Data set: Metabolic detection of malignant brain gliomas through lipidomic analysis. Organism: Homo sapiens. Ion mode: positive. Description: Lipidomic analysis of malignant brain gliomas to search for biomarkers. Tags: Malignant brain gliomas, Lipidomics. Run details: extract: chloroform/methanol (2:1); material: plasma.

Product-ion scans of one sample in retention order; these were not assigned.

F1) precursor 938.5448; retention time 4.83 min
minor (below 10%): 71.074,104.107,185.077,683.518,902.555
intermediate (10-40%): 86.097,125.000,938.536
dominant (above 40% of base peak): 184.073

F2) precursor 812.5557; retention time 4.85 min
minor (below 10%): 60.082,125.000,185.077
intermediate (10-40%): 86.097,812.556
dominant (above 40% of base peak): 184.073

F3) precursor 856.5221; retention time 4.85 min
minor (below 10%): 60.082,71.074,146.982,185.077,638.484,673.543,797.434
intermediate (10-40%): 86.097,125.000,637.480,798.566,856.527
dominant (above 40% of base peak): 184.073

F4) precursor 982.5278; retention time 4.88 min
minor (below 10%): 71.074,98.985,185.077,198.089,946.553
intermediate (10-40%): 86.097,125.000,982.530
dominant (above 40% of base peak): 184.073

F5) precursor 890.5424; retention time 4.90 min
minor (below 10%): 125.000,185.077
intermediate (10-40%): 86.097,890.545
dominant (above 40% of base peak): 184.073

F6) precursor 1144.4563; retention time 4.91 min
minor (below 10%): 98.985,185.077,198.089,1107.471,1108.473
intermediate (10-40%): 86.097,125.000,1144.460
dominant (above 40% of base peak): 184.073

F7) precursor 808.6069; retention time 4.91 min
minor (below 10%): 60.082,125.000,185.077
intermediate (10-40%): 86.097,808.608
dominant (above 40% of base peak): 184.073

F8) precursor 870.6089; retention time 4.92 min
minor (below 10%): 125.000,185.077,813.560
intermediate (10-40%): 86.097,812.556
dominant (above 40% of base peak): 184.073

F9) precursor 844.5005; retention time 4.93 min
minor (below 10%): 59.061,60.082,185.077,661.479
intermediate (10-40%): 86.097,125.000,844.502
dominant (above 40% of base peak): 184.073

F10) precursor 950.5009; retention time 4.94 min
minor (below 10%): 71.074,185.077,198.089,914.526
intermediate (10-40%): 86.097,125.000,950.503
dominant (above 40% of base peak): 184.073

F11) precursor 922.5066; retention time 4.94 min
minor (below 10%): 185.077,848.556,849.563,850.561,886.532,922.504
intermediate (10-40%): 86.097,125.000
dominant (above 40% of base peak): 184.073

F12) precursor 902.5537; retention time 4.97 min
minor (below 10%): 185.077,845.503
intermediate (10-40%): 86.097,125.000,844.497
dominant (above 40% of base peak): 184.073

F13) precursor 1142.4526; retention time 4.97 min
minor (below 10%): 98.985,104.107,185.077,198.089,1106.479
intermediate (10-40%): 86.097,125.000,1142.463
dominant (above 40% of base peak): 184.073

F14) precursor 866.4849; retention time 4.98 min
minor (below 10%): 60.082,71.074,104.107,125.000,185.077,611.464,612.477,614.485,797.552,807.398,808.604
intermediate (10-40%): 86.097,146.982
dominant (above 40% of base peak): 184.073

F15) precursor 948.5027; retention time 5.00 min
minor (below 10%): 71.074,104.108,185.077,198.089,844.528,876.548,880.509,912.528,913.531,948.504
intermediate (10-40%): 86.097,125.000
dominant (above 40% of base peak): 184.073

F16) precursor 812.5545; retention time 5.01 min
minor (below 10%): 60.082,185.077,812.556
intermediate (10-40%): 86.097,125.000
dominant (above 40% of base peak): 184.073

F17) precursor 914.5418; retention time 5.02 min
minor (below 10%): 71.074,185.077,846.542,878.568
intermediate (10-40%): 86.097,125.000,914.544
dominant (above 40% of base peak): 184.073

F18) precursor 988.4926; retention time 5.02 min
minor (below 10%): 71.074,98.985,104.107,185.077
intermediate (10-40%): 86.097,125.000,988.496
dominant (above 40% of base peak): 184.073

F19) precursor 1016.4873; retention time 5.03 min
minor (below 10%): 71.074,98.985,104.107,185.077,198.089,980.516
intermediate (10-40%): 86.097,125.000,1016.490
dominant (above 40% of base peak): 184.073

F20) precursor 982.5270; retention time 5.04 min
minor (below 10%): 71.074,98.985,185.077,198.089,946.552
intermediate (10-40%): 86.097,125.000,982.531
dominant (above 40% of base peak): 184.073

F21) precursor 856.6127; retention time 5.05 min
minor (below 10%): 60.082,125.000,146.982,185.077,637.479,673.538,674.545,799.567
intermediate (10-40%): 86.097,798.564
dominant (above 40% of base peak): 184.073

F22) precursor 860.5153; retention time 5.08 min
minor (below 10%): 60.082,185.077,198.089
intermediate (10-40%): 86.097,125.000,860.528
dominant (above 40% of base peak): 184.073

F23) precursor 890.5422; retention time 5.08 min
minor (below 10%): 185.077,198.089
intermediate (10-40%): 86.097,125.000,890.546
dominant (above 40% of base peak): 184.073

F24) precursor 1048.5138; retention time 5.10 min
minor (below 10%): 98.985,104.107,185.077
intermediate (10-40%): 86.097,125.000,1048.517
dominant (above 40% of base peak): 184.073

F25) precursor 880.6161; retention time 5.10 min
minor (below 10%): 104.107,125.000,185.077,823.567
intermediate (10-40%): 86.097,822.564
dominant (above 40% of base peak): 184.073

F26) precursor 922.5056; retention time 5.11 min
minor (below 10%): 185.077,848.559,849.566,886.535,922.505
intermediate (10-40%): 86.097,125.000
dominant (above 40% of base peak): 184.073

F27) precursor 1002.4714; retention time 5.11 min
minor (below 10%): 71.074,98.984,185.077,198.089,711.518,966.532
intermediate (10-40%): 86.097,125.000,1002.480
dominant (above 40% of base peak): 184.073

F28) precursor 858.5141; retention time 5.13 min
minor (below 10%): 60.082,104.107,185.077,198.089,800.579,822.541
intermediate (10-40%): 86.097,125.000,858.517
dominant (above 40% of base peak): 184.073

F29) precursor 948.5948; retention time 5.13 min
minor (below 10%): 185.077,198.089,891.547,912.523
intermediate (10-40%): 86.097,125.000,890.543
dominant (above 40% of base peak): 184.073

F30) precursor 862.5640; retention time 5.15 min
minor (below 10%): 60.082,185.077
intermediate (10-40%): 86.097,125.000
dominant (above 40% of base peak): 184.073

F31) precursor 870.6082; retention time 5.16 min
minor (below 10%): 125.000,146.982,185.077,813.562
intermediate (10-40%): 86.097,812.557
dominant (above 40% of base peak): 184.073

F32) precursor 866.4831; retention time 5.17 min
minor (below 10%): 60.082,71.074,87.100,185.077,612.467,647.441,683.419,807.407
intermediate (10-40%): 86.097,125.000,146.982,611.466
dominant (above 40% of base peak): 184.073

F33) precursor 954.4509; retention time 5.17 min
minor (below 10%): 71.074,185.077,198.089,895.546,918.477
intermediate (10-40%): 86.097,125.000,954.452
dominant (above 40% of base peak): 184.073

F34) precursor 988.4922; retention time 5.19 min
minor (below 10%): 71.074,98.985,185.077
intermediate (10-40%): 86.097,125.000,988.495
dominant (above 40% of base peak): 184.073

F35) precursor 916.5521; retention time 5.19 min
minor (below 10%): 185.077,848.557,858.631,880.582
intermediate (10-40%): 86.097,125.000,916.547
dominant (above 40% of base peak): 184.073

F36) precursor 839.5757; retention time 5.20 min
minor (below 10%): 60.082,185.077,839.572
intermediate (10-40%): 86.097,125.000
dominant (above 40% of base peak): 184.073

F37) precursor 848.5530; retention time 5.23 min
minor (below 10%): 60.082,104.107,185.077
intermediate (10-40%): 86.097,125.000
dominant (above 40% of base peak): 184.073

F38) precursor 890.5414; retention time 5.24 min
minor (below 10%): 185.077
intermediate (10-40%): 86.097,125.000,890.544
dominant (above 40% of base peak): 184.073

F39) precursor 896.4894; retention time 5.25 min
minor (below 10%): 87.100,186.078,838.565
intermediate (10-40%): 86.097,125.000,185.077
dominant (above 40% of base peak): 184.073

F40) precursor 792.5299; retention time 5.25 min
minor (below 10%): 60.082,71.074,185.077,756.551,757.553
intermediate (10-40%): 86.097,125.000,792.530
dominant (above 40% of base peak): 184.073

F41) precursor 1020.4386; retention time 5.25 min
minor (below 10%): 71.074,104.108,185.077,198.089
intermediate (10-40%): 86.097,125.000,1020.446
dominant (above 40% of base peak): 184.073

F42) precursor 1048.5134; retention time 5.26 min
minor (below 10%): 98.985,185.077
intermediate (10-40%): 86.097,125.000,1048.517
dominant (above 40% of base peak): 184.073

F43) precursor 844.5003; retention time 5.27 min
minor (below 10%): 60.082,185.077,844.495
intermediate (10-40%): 86.097,125.000
dominant (above 40% of base peak): 184.073

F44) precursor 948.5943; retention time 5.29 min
minor (below 10%): 185.077,891.547
intermediate (10-40%): 86.097,125.000,890.544
dominant (above 40% of base peak): 184.073

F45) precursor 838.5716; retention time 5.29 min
minor (below 10%): 60.082,185.077
intermediate (10-40%): 86.097,125.000,838.569
dominant (above 40% of base peak): 184.073

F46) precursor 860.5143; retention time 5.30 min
minor (below 10%): 60.082,185.077,860.520
intermediate (10-40%): 86.097,125.000
dominant (above 40% of base peak): 184.073

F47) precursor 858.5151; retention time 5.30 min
minor (below 10%): 60.082,185.077
intermediate (10-40%): 86.097,125.000
dominant (above 40% of base peak): 184.073

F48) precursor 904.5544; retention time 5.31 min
minor (below 10%): 104.108,125.000,139.016,185.077,198.089,721.538,845.521,846.499
intermediate (10-40%): 86.097,904.566
dominant (above 40% of base peak): 184.073

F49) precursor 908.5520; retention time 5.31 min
minor (below 10%): 146.982,185.077,198.089,219.175,690.511,725.484,849.473
intermediate (10-40%): 86.097,125.000,689.512,908.551
dominant (above 40% of base peak): 184.073

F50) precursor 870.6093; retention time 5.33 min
minor (below 10%): 125.000,185.077,813.560
intermediate (10-40%): 86.097,812.559
dominant (above 40% of base peak): 184.073

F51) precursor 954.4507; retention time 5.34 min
minor (below 10%): 71.074,185.077,186.078,198.089,895.543,896.549,918.482
intermediate (10-40%): 86.097,125.000,954.453
dominant (above 40% of base peak): 184.073

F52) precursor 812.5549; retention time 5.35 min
minor (below 10%): 60.082,185.077
intermediate (10-40%): 86.097,125.000,812.557
dominant (above 40% of base peak): 184.073

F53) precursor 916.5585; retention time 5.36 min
minor (below 10%): 185.077,469.369,880.579
intermediate (10-40%): 86.097,125.000,916.553
dominant (above 40% of base peak): 184.073

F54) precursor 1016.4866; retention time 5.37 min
minor (below 10%): 71.074,98.985,185.077,198.090,980.511
intermediate (10-40%): 86.097,125.000,1016.487
dominant (above 40% of base peak): 184.073

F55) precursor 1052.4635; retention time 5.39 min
minor (below 10%): 98.985,104.107,185.077
intermediate (10-40%): 86.097,125.000,1052.469
dominant (above 40% of base peak): 184.073

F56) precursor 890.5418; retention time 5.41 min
minor (below 10%): 185.077
intermediate (10-40%): 86.097,125.000,890.543
dominant (above 40% of base peak): 184.073

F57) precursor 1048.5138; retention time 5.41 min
minor (below 10%): 98.985,104.107,185.077
intermediate (10-40%): 86.097,125.000,1048.518
dominant (above 40% of base peak): 184.073

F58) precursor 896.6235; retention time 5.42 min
minor (below 10%): 125.000,185.077,186.078,839.574
intermediate (10-40%): 86.097,838.572
dominant (above 40% of base peak): 184.073

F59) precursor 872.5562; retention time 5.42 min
minor (below 10%): 185.077
intermediate (10-40%): 86.097,125.000,872.555
dominant (above 40% of base peak): 184.073

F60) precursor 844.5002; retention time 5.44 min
minor (below 10%): 60.082,185.077,186.077,844.491
intermediate (10-40%): 86.097,125.000
dominant (above 40% of base peak): 184.073

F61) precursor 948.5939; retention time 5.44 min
minor (below 10%): 185.077,891.546
intermediate (10-40%): 86.097,125.000,890.544
dominant (above 40% of base peak): 184.073

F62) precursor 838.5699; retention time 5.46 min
minor (below 10%): 60.082,185.077
intermediate (10-40%): 86.097,125.000,838.572
dominant (above 40% of base peak): 184.073

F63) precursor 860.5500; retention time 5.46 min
minor (below 10%): 60.082,71.074,146.982,185.077,642.515,801.470
intermediate (10-40%): 86.097,125.000,641.512,860.538
dominant (above 40% of base peak): 184.073

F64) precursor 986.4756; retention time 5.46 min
minor (below 10%): 71.074,98.985,185.077,950.502
intermediate (10-40%): 86.097,125.000
dominant (above 40% of base peak): 184.073

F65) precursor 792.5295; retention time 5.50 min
minor (below 10%): 60.082,71.074,185.077,756.550
intermediate (10-40%): 86.097,125.000,792.529
dominant (above 40% of base peak): 184.073

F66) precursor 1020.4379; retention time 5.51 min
minor (below 10%): 71.074,98.985,104.107,185.077,198.089
intermediate (10-40%): 86.097,125.000,1020.441
dominant (above 40% of base peak): 184.073

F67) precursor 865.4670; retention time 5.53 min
minor (below 10%): 60.082,185.077,186.077
intermediate (10-40%): 86.097,125.000
dominant (above 40% of base peak): 184.073

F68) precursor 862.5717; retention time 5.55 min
minor (below 10%): 60.082,185.077
intermediate (10-40%): 86.097,125.000,862.574
dominant (above 40% of base peak): 184.073

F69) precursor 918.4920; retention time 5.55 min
minor (below 10%): 185.077
intermediate (10-40%): 86.097,125.000
dominant (above 40% of base peak): 184.073

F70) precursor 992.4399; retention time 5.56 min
minor (below 10%): 71.074,98.985,185.077
intermediate (10-40%): 86.097,125.000,992.447
dominant (above 40% of base peak): 184.073

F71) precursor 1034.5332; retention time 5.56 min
minor (below 10%): 104.107,185.077,198.088
intermediate (10-40%): 86.097,125.000,1034.543
dominant (above 40% of base peak): 184.073

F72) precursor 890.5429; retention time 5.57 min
minor (below 10%): 185.077
intermediate (10-40%): 86.097,125.000,890.544
dominant (above 40% of base peak): 184.073

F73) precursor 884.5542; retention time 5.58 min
minor (below 10%): 71.074,185.077,666.513,825.469,826.567
intermediate (10-40%): 86.097,125.000,146.982,665.512,884.552
dominant (above 40% of base peak): 184.073

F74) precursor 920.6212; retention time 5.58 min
minor (below 10%): 185.077,862.573,863.575
intermediate (10-40%): 86.097,125.000
dominant (above 40% of base peak): 184.073
